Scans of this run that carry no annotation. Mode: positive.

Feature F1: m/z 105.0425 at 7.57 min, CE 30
Peak m/z  norm. int.
60.0814  62
60.8901  55
61.0847  100
100.1356  58

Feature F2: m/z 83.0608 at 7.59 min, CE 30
Peak m/z  norm. int.
56.0502  3
67.0182  1
74.0951  1
83.0609  100

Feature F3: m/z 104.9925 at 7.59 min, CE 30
Peak m/z  norm. int.
55.4078  100
56.8774  82
69.8634  91
84.0856  83
91.2338  86
104.9926  89

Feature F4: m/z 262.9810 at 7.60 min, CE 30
Peak m/z  norm. int.
104.9926  100

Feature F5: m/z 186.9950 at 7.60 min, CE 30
Peak m/z  norm. int.
104.9927  100

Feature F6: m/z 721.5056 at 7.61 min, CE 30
Peak m/z  norm. int.
59.0611  100

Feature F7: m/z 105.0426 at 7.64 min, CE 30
Peak m/z  norm. int.
58.0518  95
75.9078  85
83.0855  100

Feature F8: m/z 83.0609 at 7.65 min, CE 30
Peak m/z  norm. int.
56.0501  3
83.0609  100

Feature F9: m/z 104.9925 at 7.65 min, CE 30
Peak m/z  norm. int.
54.9621  88
61.0847  97
61.9284  78
70.0102  100

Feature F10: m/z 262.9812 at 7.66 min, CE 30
Peak m/z  norm. int.
104.9927  100

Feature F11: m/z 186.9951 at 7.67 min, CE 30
Peak m/z  norm. int.
104.9926  100

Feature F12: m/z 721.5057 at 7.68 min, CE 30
Peak m/z  norm. int.
59.0611  100

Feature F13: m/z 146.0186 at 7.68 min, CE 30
Peak m/z  norm. int.
87.0443  100
116.8561  82
141.9227  90

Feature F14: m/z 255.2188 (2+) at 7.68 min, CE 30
Peak m/z  norm. int.
72.0814  91
81.0704  10
98.0967  5
123.1168  32
255.2189  56
356.2788  100
357.2822  11
478.3882  9

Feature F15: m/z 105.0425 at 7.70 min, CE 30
Peak m/z  norm. int.
61.0847  100
64.0862  57
70.0885  55
96.0075  51

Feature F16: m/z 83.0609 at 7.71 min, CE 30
Peak m/z  norm. int.
56.0501  5
57.8975  1
63.0131  1
71.0111  1
83.0608  100

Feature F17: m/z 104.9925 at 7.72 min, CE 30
Peak m/z  norm. int.
60.0814  100
61.0847  74
81.7084  88

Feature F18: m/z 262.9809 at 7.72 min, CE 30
Peak m/z  norm. int.
104.9926  100

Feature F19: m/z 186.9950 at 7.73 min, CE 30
Peak m/z  norm. int.
104.9927  100

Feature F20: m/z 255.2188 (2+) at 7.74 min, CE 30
Peak m/z  norm. int.
72.0814  81
81.0704  9
98.0968  5
123.1169  30
255.2190  60
356.2791  100
357.2823  13
478.3883  9

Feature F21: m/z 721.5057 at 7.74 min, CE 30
Peak m/z  norm. int.
59.0611  100

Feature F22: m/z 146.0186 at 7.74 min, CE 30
Peak m/z  norm. int.
53.4964  86
58.0551  92
65.0401  92
75.1737  95
85.8874  85
86.1311  85
114.5803  100

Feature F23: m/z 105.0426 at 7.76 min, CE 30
Peak m/z  norm. int.
50.9103  66
51.0035  65
61.0847  100
85.8882  69
100.0693  66

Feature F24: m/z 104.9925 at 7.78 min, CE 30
Peak m/z  norm. int.
60.0813  59
61.0848  100
73.9766  37
85.8890  42

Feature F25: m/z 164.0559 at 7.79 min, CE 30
Peak m/z  norm. int.
58.0656  1
98.0967  1
104.0531  3
140.9907  1
164.0561  100

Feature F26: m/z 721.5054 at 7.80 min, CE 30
Peak m/z  norm. int.
59.0611  100

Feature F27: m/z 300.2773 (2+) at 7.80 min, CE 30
Peak m/z  norm. int.
58.0658  100
140.1432  91
141.1465  5
207.6703  4
263.7328  33
264.2345  6
300.2769  38
321.2754  13
347.2911  7
348.2864  15
374.3021  4
460.4114  91
461.4142  15
486.4271  35
487.4294  6

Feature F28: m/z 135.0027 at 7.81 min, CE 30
Peak m/z  norm. int.
87.1002  19
122.0200  10
135.0027  100

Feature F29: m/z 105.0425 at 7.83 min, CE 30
Peak m/z  norm. int.
60.0814  31
61.0848  100
97.8659  16

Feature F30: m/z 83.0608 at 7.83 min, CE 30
Peak m/z  norm. int.
56.0501  4
83.0609  100

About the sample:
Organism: Mus musculus
Mass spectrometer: Thermo Q Exactive HF-X Orbitrap
Sample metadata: genotype: wild type; extract: acetonitrile/methanol/water 4/4/2; treatment: fed (control); material: Liver; method: HILIC positive mode; chromatography: HILIC; Merck ZIC-HILIC (2.1x100 mm, 3.5 μm)
Data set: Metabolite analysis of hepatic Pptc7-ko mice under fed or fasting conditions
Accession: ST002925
